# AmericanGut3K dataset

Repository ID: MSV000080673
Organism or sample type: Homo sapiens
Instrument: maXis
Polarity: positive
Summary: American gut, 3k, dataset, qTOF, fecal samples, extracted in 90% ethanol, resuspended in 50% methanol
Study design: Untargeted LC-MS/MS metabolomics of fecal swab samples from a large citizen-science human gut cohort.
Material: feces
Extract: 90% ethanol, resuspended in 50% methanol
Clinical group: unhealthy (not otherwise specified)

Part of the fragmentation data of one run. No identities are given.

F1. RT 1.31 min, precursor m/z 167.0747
**above 40% of base peak** 120.0804
**10-40%** 121.0837
**below 10%** 84.9590 103.0543 107.0500 131.0480 149.0600

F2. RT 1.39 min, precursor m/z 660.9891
**above 40% of base peak** 171.1442 172.9927 303.9442 354.9495 357.2255 495.0454 509.1795 582.7777 586.0065 587.1299

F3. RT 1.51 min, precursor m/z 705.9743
**above 40% of base peak** 644.0081 705.9778
**10-40%** 602.0262 645.0201
**below 10%** 86.0953 309.9530 373.9204 455.9946 516.2196 577.1083

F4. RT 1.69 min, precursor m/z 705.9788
**above 40% of base peak** 644.0133
**10-40%** 602.0100 644.9970 705.9842
**below 10%** 86.0959 248.9779 394.9645 442.0385 562.0193 660.4279

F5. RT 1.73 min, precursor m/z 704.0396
**above 40% of base peak** 644.0106
**10-40%** 602.0240 644.9868
**below 10%** 80.9464 84.0846 280.9171 361.8393 374.9408 455.9911 639.1182

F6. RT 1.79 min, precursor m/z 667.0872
**above 40% of base peak** 622.0223
**10-40%** 269.9213 339.2351 408.0099 540.0101 623.0264
**below 10%** 288.2477 303.1832 391.9842 414.9510

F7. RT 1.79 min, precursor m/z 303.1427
**above 40% of base peak** 257.1422 275.1525
**10-40%** 239.1333 293.1732 301.2131
**below 10%** 109.1038 131.0810 227.0732 275.0861 275.1136

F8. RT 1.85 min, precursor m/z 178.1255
**above 40% of base peak** 178.1239
**10-40%** 119.0479 135.9473 150.0596 167.0161
**below 10%** 84.9602 102.9697 132.0019 149.0102

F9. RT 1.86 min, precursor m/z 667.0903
**above 40% of base peak** 622.0294
**10-40%** 477.9900 621.9828
**below 10%** 214.0314 311.9528 331.9517 393.9738 413.9867 511.5429 623.0292

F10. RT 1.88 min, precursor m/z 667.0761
**above 40% of base peak** 622.0231
**10-40%** 289.9470 623.0311
**below 10%** 210.9219 239.9536 402.3834 408.3055 512.3166 538.0878 569.0293

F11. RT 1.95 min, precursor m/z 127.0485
**above 40% of base peak** 84.9583
**10-40%** 102.9690 127.0480
**below 10%** 99.0016 116.0066

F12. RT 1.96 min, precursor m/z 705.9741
**above 40% of base peak** 602.0242 644.0115 705.9793
**10-40%** 373.0448 644.5734 645.0083 646.0481
**below 10%** 393.9577 521.2003 546.8019

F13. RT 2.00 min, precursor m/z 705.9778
**above 40% of base peak** 644.0123
**10-40%** 477.0920 705.9760
**below 10%** 193.9631 582.0151 602.0180 607.3038 622.0246 645.9850 685.9924

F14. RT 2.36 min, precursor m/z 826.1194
**above 40% of base peak** 622.0256
**10-40%** 188.0691 205.0970 623.0337
**below 10%** 146.0599 203.0964 206.1013 475.9881 540.0013 624.0200

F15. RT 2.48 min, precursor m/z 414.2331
**above 40% of base peak** 414.2331
**10-40%** 86.0587 132.0639
**below 10%** 89.0618 101.0616 114.0541 174.1088 269.0545 377.1635 396.2108

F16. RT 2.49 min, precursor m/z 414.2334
**above 40% of base peak** 414.2318
**10-40%** 368.2284
**below 10%** 89.0617 132.0659 133.1046 141.0007 162.0759 222.0318 253.1024 258.0302

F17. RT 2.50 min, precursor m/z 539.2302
**above 40% of base peak** 539.2338
**below 10%** 159.0714 175.0767 254.0923 277.0555 339.2166 444.1135 458.4665 521.3065 536.0601

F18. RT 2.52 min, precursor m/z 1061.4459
**above 40% of base peak** 143.0690 279.1419
**10-40%** 129.0531 202.0352 221.1002 280.1555 441.2004 879.7793 892.2453 902.8490

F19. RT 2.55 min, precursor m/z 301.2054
**above 40% of base peak** 283.1749
**10-40%** 89.0590 133.0854 177.1113 284.1795
**below 10%** 178.1129 239.1476 285.1794

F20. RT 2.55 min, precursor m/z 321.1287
**above 40% of base peak** 319.1368
**10-40%** 321.1334
**below 10%** 261.1324

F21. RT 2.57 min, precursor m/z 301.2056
**above 40% of base peak** 283.1751
**10-40%** 89.0594 133.0851 177.1129
**below 10%** 90.0630 134.0893 195.1211 239.1495 284.1793 285.1793

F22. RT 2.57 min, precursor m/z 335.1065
**above 40% of base peak** 333.1151
**10-40%** 275.1090 335.1036
**below 10%** 145.0155 177.0470 233.0725 251.0816 277.0987

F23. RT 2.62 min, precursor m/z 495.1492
**above 40% of base peak** 495.1497
**10-40%** 375.2014
**below 10%** 145.0524 220.9645 239.0514 308.2122 327.1469 349.1842 393.2113 404.1322

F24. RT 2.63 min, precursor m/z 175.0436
**above 40% of base peak** 175.0434
**10-40%** 146.0421 155.0458
**below 10%** 106.9885 142.0365 149.0145 155.9769 159.0284 167.0223

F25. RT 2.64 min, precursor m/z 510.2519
**above 40% of base peak** 429.1709 510.2517
**10-40%** 393.2117 430.1740 435.2209
**below 10%** 185.1347 276.1342 305.0549 389.0138 449.2321

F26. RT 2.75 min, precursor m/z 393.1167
**above 40% of base peak** 393.1117
**10-40%** 335.1048
**below 10%** 145.0134 149.0244 177.0399 207.0524 235.1097 265.0924 335.0605 391.1964

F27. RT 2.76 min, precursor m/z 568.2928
**above 40% of base peak** 568.2925
**10-40%** 479.2475 523.2693
**below 10%** 241.9995 370.9597 460.9500 481.2590 524.2843 550.2923 566.2783

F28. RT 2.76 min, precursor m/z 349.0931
**above 40% of base peak** 220.9733
**10-40%** 202.9638 331.0816 349.0946
**below 10%** 159.8927 251.1437 286.1314 301.0341 333.0824 334.6718

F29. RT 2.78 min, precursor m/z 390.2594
**above 40% of base peak** 371.2275
**10-40%** 89.0592 133.0857 177.1123 205.0912 372.2314 388.2535
**below 10%** 221.1382 327.2005 373.2337

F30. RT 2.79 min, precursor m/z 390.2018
**above 40% of base peak** 371.2276
**10-40%** 89.0592 133.0855 177.1119 205.0909 372.2305 388.2541
**below 10%** 221.1376 327.2023 373.2327

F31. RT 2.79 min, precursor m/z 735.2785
**above 40% of base peak** 735.2774
**10-40%** 277.0963 409.1747
**below 10%** 189.0447 207.0516 233.0704 251.0817 259.0884 321.1210 365.1463

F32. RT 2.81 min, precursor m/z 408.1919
**above 40% of base peak** 349.1830 408.1922
**10-40%** 350.1871

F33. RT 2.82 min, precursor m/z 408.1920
**above 40% of base peak** 349.1835 408.1922
**below 10%** 350.1862

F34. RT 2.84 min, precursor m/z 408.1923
**above 40% of base peak** 349.1831 408.1923
**below 10%** 350.1852

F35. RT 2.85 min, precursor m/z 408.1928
**above 40% of base peak** 349.1827 408.1916
**10-40%** 350.1862

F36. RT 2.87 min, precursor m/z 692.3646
**above 40% of base peak** 184.0757 278.1175
**10-40%** 279.1209
**below 10%** 167.0732 183.0675 185.0790 280.1242

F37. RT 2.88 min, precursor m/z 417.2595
**above 40% of base peak** 89.0592 133.0857 177.1120 415.2541
**10-40%** 221.1385
**below 10%** 134.0892 265.1643 327.2008 371.2274 417.2596

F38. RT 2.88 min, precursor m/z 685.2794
**above 40% of base peak** 415.2539
**10-40%** 89.0594 133.0856 416.2579
**below 10%** 156.0116 177.1119 221.1386 271.0324 417.2599

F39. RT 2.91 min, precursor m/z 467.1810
**above 40% of base peak** 465.1942 467.1817
**10-40%** 407.1881
**below 10%** 189.0446 207.0546 233.0689 251.0808 277.0963 349.1841 365.1476

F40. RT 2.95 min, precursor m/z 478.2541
**above 40% of base peak** 459.2803 476.3069
**10-40%** 89.0593 133.0856 177.1121 249.1174 460.2838
**below 10%** 221.1383 265.1646 461.2855

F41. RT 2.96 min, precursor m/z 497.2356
**above 40% of base peak** 497.2361
**10-40%** 495.2413
**below 10%** 124.0258 404.9164 437.2367 438.2464

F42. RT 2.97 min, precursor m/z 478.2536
**above 40% of base peak** 459.2801 476.3065
**10-40%** 89.0591 133.0857 177.1120 249.1171 460.2838
**below 10%** 221.1383 265.1653 461.2855

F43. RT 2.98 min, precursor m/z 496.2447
**above 40% of base peak** 437.2362 496.2444
**10-40%** 438.2390

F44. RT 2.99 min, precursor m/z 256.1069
**above 40% of base peak** 256.1071
**10-40%** 161.0643 183.0792 227.1042
**below 10%** 139.0505 146.0431 168.0559 174.0734 205.0925 251.0850

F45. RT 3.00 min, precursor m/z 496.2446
**above 40% of base peak** 437.2357 496.2446
**below 10%** 438.2397

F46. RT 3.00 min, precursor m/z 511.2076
**above 40% of base peak** 509.2206
**10-40%** 451.2156 511.2095
**below 10%** 233.0702 393.2095 452.2180

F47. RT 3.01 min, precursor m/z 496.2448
**above 40% of base peak** 437.2355 496.2448
**10-40%** 438.2383
**below 10%** 271.1307 439.2414

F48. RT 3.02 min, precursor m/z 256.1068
**above 40% of base peak** 256.1053
**10-40%** 81.0719 146.0401 148.0603 161.0642 168.0539 177.0520 183.0786 196.0871 205.0932

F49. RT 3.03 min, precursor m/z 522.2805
**above 40% of base peak** 503.3061 520.3331
**10-40%** 89.0593 133.0856 177.1120 271.1302 504.3098
**below 10%** 221.1382 265.1642 505.3109

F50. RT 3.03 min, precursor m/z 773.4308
**above 40% of base peak** 271.1307
**10-40%** 522.2809
**below 10%** 249.1179 272.1320 273.1272 522.7820 523.2838

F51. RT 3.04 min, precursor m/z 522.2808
**above 40% of base peak** 503.3065 520.3329
**10-40%** 89.0593 133.0857 177.1120 271.1306 504.3098
**below 10%** 221.1387 265.1637 505.3125

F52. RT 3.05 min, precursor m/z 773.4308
**above 40% of base peak** 271.1310
**10-40%** 522.2809
**below 10%** 249.1165 272.1337 273.1277 522.7836

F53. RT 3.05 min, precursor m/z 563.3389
**above 40% of base peak** 503.3060
**10-40%** 89.0592 133.0858 177.1122 504.3102
**below 10%** 131.0726 221.1372 265.1663 505.3091 561.2512

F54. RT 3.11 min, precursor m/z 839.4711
**above 40% of base peak** 293.1438
**10-40%** 566.3060
**below 10%** 271.1311 294.1465 566.8088 567.3101

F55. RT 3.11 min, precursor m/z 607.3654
**above 40% of base peak** 133.0857 547.3322
**10-40%** 89.0591 177.1126 548.3366
**below 10%** 134.0889 221.1365 265.1626 309.1928 549.3347

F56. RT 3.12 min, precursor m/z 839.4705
**above 40% of base peak** 293.1440
**10-40%** 566.3081
**below 10%** 271.1312 294.1465 295.1399 566.8093 567.3097

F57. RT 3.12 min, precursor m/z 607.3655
**above 40% of base peak** 547.3326
**10-40%** 89.0593 133.0855 177.1109 548.3345
**below 10%** 134.0899 221.1373 265.1653 549.3372 605.2753

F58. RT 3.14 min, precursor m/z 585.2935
**above 40% of base peak** 583.2938
**10-40%** 525.2887
**below 10%** 526.2924 585.2961

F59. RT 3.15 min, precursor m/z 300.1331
**above 40% of base peak** 300.1333
**10-40%** 168.0550 181.0633 249.1180
**below 10%** 146.0402 183.0787 196.0859 205.0902 207.0552 225.0913

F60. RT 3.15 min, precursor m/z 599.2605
**above 40% of base peak** 597.2726 599.2632
**10-40%** 539.2655
**below 10%** 233.0710 251.0795 481.2626 540.2714

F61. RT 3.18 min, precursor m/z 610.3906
**above 40% of base peak** 591.3586 608.3856
**10-40%** 89.0592 133.0854 177.1120 315.1567 592.3617
**below 10%** 221.1376 315.6584 610.3911

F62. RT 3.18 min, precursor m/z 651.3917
**above 40% of base peak** 591.3602
**10-40%** 89.0597 133.0853 177.1122 592.3611
**below 10%** 87.0438 221.1371 265.1602 309.1906 593.3634

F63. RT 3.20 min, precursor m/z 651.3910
**above 40% of base peak** 591.3591
**10-40%** 89.0592 133.0859 177.1108 592.3644 649.2985
**below 10%** 221.1410 309.1908 353.2161 593.3649

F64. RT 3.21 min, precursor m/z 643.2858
**above 40% of base peak** 643.2864
**below 10%** 189.0431 207.0560 233.0708 251.0804 277.0946 321.1223 497.2282 585.2788 641.2992

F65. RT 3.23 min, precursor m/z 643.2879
**above 40% of base peak** 641.2990 643.2912
**10-40%** 583.2949
**below 10%** 233.0687 277.0949 525.2889 584.2960 641.2180

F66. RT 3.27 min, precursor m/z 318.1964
**above 40% of base peak** 89.0592 133.0857 177.1119
**10-40%** 80.0542 102.0673 124.0806 146.0936 155.0992
**below 10%** 111.0730 221.1380

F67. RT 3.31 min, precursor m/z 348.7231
**above 40% of base peak** 89.0593 133.0857 177.1124
**10-40%** 102.0672 144.0766 155.0992 166.0899 199.1257 221.1386 340.2103

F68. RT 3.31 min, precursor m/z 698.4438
**above 40% of base peak** 696.4382
**10-40%** 89.0592 133.0859 679.4117
**below 10%** 87.0438 177.1118 359.1832 359.6850 680.4148 698.4442

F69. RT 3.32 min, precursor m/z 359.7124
**above 40% of base peak** 89.0590 133.0855 144.0770 166.0904 188.1037 337.1701 351.2028
**10-40%** 177.1124 207.0535 233.0703

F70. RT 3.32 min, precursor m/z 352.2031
**above 40% of base peak** 89.0591 133.0856 144.0768 166.0902 188.1039
**10-40%** 177.1124 210.1164
**below 10%** 221.1374 232.1292 283.1746

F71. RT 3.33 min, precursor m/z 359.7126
**above 40% of base peak** 89.0593 133.0857 144.0777 166.0906 188.1039
**10-40%** 177.1128 210.1165 251.0806 337.1712 351.2010

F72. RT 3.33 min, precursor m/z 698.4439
**above 40% of base peak** 696.4379
**10-40%** 89.0593 133.0856 679.4113
**below 10%** 87.0438 177.1118 221.1382 680.4146 698.4424

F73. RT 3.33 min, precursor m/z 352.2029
**above 40% of base peak** 89.0592 133.0856 144.0771 166.0903
**10-40%** 177.1119 188.1037 210.1188 221.1378
**below 10%** 90.0624 175.0973

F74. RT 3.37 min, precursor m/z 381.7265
**above 40% of base peak** 89.0592 133.0859 166.0909 188.1037 373.2144
**10-40%** 144.0769 177.1116 210.1161 232.1299 359.1832

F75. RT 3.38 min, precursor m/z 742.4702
**above 40% of base peak** 740.4641
**10-40%** 89.0592 133.0856 177.1121 723.4365
**below 10%** 87.0438 221.1392 724.4406 742.4697

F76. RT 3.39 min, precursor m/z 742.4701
**above 40% of base peak** 740.4644
**10-40%** 89.0593 133.0858 177.1123 723.4380 742.4702
**below 10%** 87.0433 724.4445

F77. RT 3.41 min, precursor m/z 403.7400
**above 40% of base peak** 89.0590 133.0856 144.0769 166.0906 177.1122 188.1032 210.1161 395.2273
**10-40%** 232.1302 384.2363

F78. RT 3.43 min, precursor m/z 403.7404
**above 40% of base peak** 89.0591 133.0857 166.0900 177.1127 188.1030 210.1161 395.2274
**10-40%** 144.0766 232.1300 395.7299

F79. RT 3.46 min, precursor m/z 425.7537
**above 40% of base peak** 89.0590 133.0856 166.0899 177.1118 188.1032 417.2404
**10-40%** 144.0764 210.1162 232.1296 417.7422

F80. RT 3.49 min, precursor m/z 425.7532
**above 40% of base peak** 89.0590 133.0856 166.0906 177.1117 188.1037 210.1173 232.1306 417.2403
**10-40%** 144.0772 406.2507

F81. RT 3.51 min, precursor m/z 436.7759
**above 40% of base peak** 89.0590 133.0855 177.1124
**10-40%** 166.0912 188.1040 199.1258 221.1378 265.1647 428.2621 435.2203

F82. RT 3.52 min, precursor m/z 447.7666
**above 40% of base peak** 89.0591 133.0856 166.0904 177.1117 188.1016 439.2542
**10-40%** 144.0780 210.1169 232.1300 439.7557

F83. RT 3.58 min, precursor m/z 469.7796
**above 40% of base peak** 89.0586 133.0848 177.1100 461.2668
**10-40%** 144.0770 166.0907 188.1034 210.1165 232.1325 254.1417

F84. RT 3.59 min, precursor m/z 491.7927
**above 40% of base peak** 89.0594 133.0872 177.1118 483.2786
**10-40%** 144.0766 166.0893 188.1028 210.1174 221.1399 232.1301

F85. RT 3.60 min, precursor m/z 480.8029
**above 40% of base peak** 89.0596 133.0852 177.1126
**10-40%** 144.0778 166.0898 188.1039 199.1262 221.1385 243.1516 479.2499

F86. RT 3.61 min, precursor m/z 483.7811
**above 40% of base peak** 89.0592 133.0858 177.1138 481.2635
**10-40%** 144.0765 166.0893 188.1045 199.1263 210.1177 221.1395

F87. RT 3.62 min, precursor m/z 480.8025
**above 40% of base peak** 89.0597 133.0853 177.1125
**10-40%** 87.0421 155.1019 188.1038 199.1255 221.1411 243.1505 479.2453

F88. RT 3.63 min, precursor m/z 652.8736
**above 40% of base peak** 89.0587 133.0835 327.2051 635.3824 641.8794 644.3577 644.8646 645.3607
**10-40%** 177.1179 525.2892

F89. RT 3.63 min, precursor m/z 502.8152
**above 40% of base peak** 89.0591 133.0849 177.1123
**10-40%** 155.0993 166.0909 188.1039 199.1258 221.1397 265.1649 501.2586

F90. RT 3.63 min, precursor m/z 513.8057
**above 40% of base peak** 89.0588 133.0851 144.0778 505.2937 505.7962
**10-40%** 177.1128 188.1021 232.1289 276.1559 506.2944

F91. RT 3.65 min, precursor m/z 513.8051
**above 40% of base peak** 89.0587 133.0855 177.1118 232.1296 505.2952 505.7946 513.8046
**10-40%** 144.0771 166.0880 502.8170

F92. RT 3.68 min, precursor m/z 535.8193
**above 40% of base peak** 89.0586 133.0850 254.1460 527.3051 527.8058 535.8148
**10-40%** 166.0903 177.1119 188.1020 528.3180

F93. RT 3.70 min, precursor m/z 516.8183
**above 40% of base peak** 89.0584 133.0852 177.1125
**10-40%** 80.0531 155.0996 199.1248 221.1406 243.1547 481.2686 503.3201

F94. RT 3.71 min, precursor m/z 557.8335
**above 40% of base peak** 89.0592 133.0856 177.1116 549.3190 549.8259 557.8298
**10-40%** 210.1184 232.1265 254.1396 546.8427

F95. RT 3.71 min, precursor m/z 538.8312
**above 40% of base peak** 89.0587 133.0851 177.1127
**10-40%** 102.0666 146.0892 155.0989 168.1071 199.1242 221.1355 265.1629

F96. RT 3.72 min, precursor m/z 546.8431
**above 40% of base peak** 89.0596 133.0841 177.1113 221.1367
**10-40%** 87.0453 166.0905 188.1043 199.1266 210.1184 545.2844

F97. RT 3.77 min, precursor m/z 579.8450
**above 40% of base peak** 89.0597 133.0848 177.1124 579.8527
**10-40%** 80.0531 124.0795 155.0999 166.0925 180.1017 571.8378

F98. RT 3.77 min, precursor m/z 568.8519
**above 40% of base peak** 89.0606 133.0838 177.1123
**10-40%** 144.0777 146.0945 174.0932 188.1102 254.1388 395.1887 519.2421

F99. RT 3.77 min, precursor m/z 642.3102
**above 40% of base peak** 642.3115
**10-40%** 495.2401 496.2463 622.0484
**below 10%** 239.1501 313.1072 416.1738 417.2041 530.6223 533.6281

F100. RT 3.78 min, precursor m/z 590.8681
**above 40% of base peak** 89.0589 133.0858 177.1139
**10-40%** 166.0919 188.1048 199.1252 221.1346 243.1516 589.3087 590.8705
